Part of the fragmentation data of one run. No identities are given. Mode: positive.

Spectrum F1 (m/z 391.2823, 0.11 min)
149.024 999, 391.284 976, 149.017 344, 167.034 344, 279.155 344, 167.039 240, 167.028 172, 261.146 172, 113.130 105

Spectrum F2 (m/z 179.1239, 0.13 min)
179.123 999, 120.979 109, 62.931 54, 72.043 54, 72.051 54, 89.028 54, 91.055 54, 101.973 54, 119.055 54, 120.045 54, 120.056 54, 120.087 54

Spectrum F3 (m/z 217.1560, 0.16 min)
158.013 999, 158.016 554, 217.159 223, 98.972 168, 111.117 109, 173.081 109, 175.980 109, 199.172 109

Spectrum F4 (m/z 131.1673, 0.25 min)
131.168 999, 60.050 164, 69.001 164, 69.072 164, 71.066 164, 74.100 164, 75.099 164, 75.108 164, 85.068 164, 86.069 164, 89.033 164, 89.040 164, 89.070 164

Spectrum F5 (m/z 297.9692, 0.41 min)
256.964 999, 266.251 500, 248.245 391, 256.958 391, 266.260 282, 266.265 282, 177.159 109

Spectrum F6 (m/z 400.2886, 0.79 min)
400.285 999, 147.101 103, 383.252 103, 59.060 51

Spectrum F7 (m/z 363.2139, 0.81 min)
363.216 999, 363.210 612, 204.934 75, 309.193 75, 327.193 75

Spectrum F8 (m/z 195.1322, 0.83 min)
133.084 999, 89.057 487, 135.906 487, 177.104 487, 177.115 487, 59.063 244

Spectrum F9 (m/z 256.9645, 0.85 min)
173.130 999, 196.919 999, 240.150 999, 215.130 645, 59.065 322

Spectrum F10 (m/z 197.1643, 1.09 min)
197.165 999, 152.930 803, 155.084 803, 152.927 607, 155.048 607, 113.031 392, 155.078 392, 69.077 196

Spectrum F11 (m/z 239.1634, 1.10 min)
239.163 999, 239.167 843, 133.084 279, 197.090 279, 84.080 211, 84.086 211, 179.139 211, 89.063 136, 133.097 136, 155.087 136, 163.077 136

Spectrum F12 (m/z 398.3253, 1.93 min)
398.322 999, 398.331 700, 340.258 152, 339.255 98, 59.060 49, 59.064 49, 149.021 49, 239.172 49, 250.890 49, 253.912 49, 273.975 49, 275.279 49, 279.196 49, 283.183 49

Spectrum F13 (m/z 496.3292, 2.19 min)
496.330 999, 496.324 693, 283.171 85, 90.061 42, 104.112 42, 438.240 42, 452.900 42, 462.321 42, 475.116 42, 478.278 42, 478.312 42

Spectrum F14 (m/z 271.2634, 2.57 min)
271.264 999, 71.086 109, 57.034 54

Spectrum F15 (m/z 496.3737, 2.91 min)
184.072 999, 478.328 798, 104.107 356, 494.805 279

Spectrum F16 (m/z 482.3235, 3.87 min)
482.320 999, 341.301 779, 341.307 563, 341.314 432, 341.291 216, 465.380 174, 465.386 174

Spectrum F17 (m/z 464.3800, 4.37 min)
464.378 999, 447.114 179, 74.100 133, 429.368 133, 447.102 111, 447.123 89, 165.086 68

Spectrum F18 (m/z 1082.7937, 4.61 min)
1082.809 999, 1082.800 536, 1082.791 395, 850.908 34, 856.683 34, 977.041 34, 977.743 34, 978.618 34, 983.016 34, 1020.963 34

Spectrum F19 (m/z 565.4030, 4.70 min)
565.401 999, 565.411 831, 375.267 109, 427.300 109, 485.349 109, 521.227 109, 547.385 109

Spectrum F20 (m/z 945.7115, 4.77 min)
945.714 999, 704.008 88, 797.761 88, 841.954 88, 842.516 88, 854.141 88, 883.345 88, 883.467 88, 883.765 88, 883.853 88

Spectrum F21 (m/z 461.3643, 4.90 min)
461.364 999, 452.855 302, 452.843 259, 452.870 132, 453.354 132, 133.086 85, 318.188 85, 444.332 85, 445.113 85, 452.825 85, 453.345 85

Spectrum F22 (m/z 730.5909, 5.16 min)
730.595 999, 730.580 718, 179.116 39, 430.273 39, 637.402 39, 642.814 39, 645.514 39, 659.256 39, 668.649 39, 668.762 39, 668.839 39, 668.894 39, 669.007 39

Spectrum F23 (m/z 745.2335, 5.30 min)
745.245 999, 745.229 812, 59.069 114, 728.580 114, 59.059 57

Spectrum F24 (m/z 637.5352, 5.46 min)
637.533 999, 628.954 251

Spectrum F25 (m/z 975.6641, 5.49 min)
975.659 999, 975.650 682, 975.672 581, 904.990 69, 385.240 33

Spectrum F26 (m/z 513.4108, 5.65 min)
513.410 999, 504.872 107, 85.098 54, 177.110 54, 428.736 54, 431.238 54, 437.368 54, 451.894 54, 494.067 54

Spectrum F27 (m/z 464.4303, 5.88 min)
447.407 999, 464.427 999, 447.416 777, 464.436 722, 447.401 668, 447.111 331, 447.138 277, 195.121 168, 431.083 168

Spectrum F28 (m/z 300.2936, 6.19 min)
283.173 999, 283.169 739, 283.162 174, 89.065 132, 133.086 85, 177.115 85, 300.291 85

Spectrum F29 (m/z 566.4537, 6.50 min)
566.450 999, 566.460 957, 521.159 89, 102.136 42, 152.963 42, 460.937 42, 461.410 42, 486.352 42, 506.367 42, 508.379 42, 521.263 42, 522.812 42

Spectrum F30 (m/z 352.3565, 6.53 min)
352.358 999, 74.096 168, 335.280 168, 74.106 109, 59.063 54

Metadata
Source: Homo sapiens
Preparation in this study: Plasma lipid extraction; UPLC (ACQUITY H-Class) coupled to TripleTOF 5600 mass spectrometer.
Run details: material: plasma
Data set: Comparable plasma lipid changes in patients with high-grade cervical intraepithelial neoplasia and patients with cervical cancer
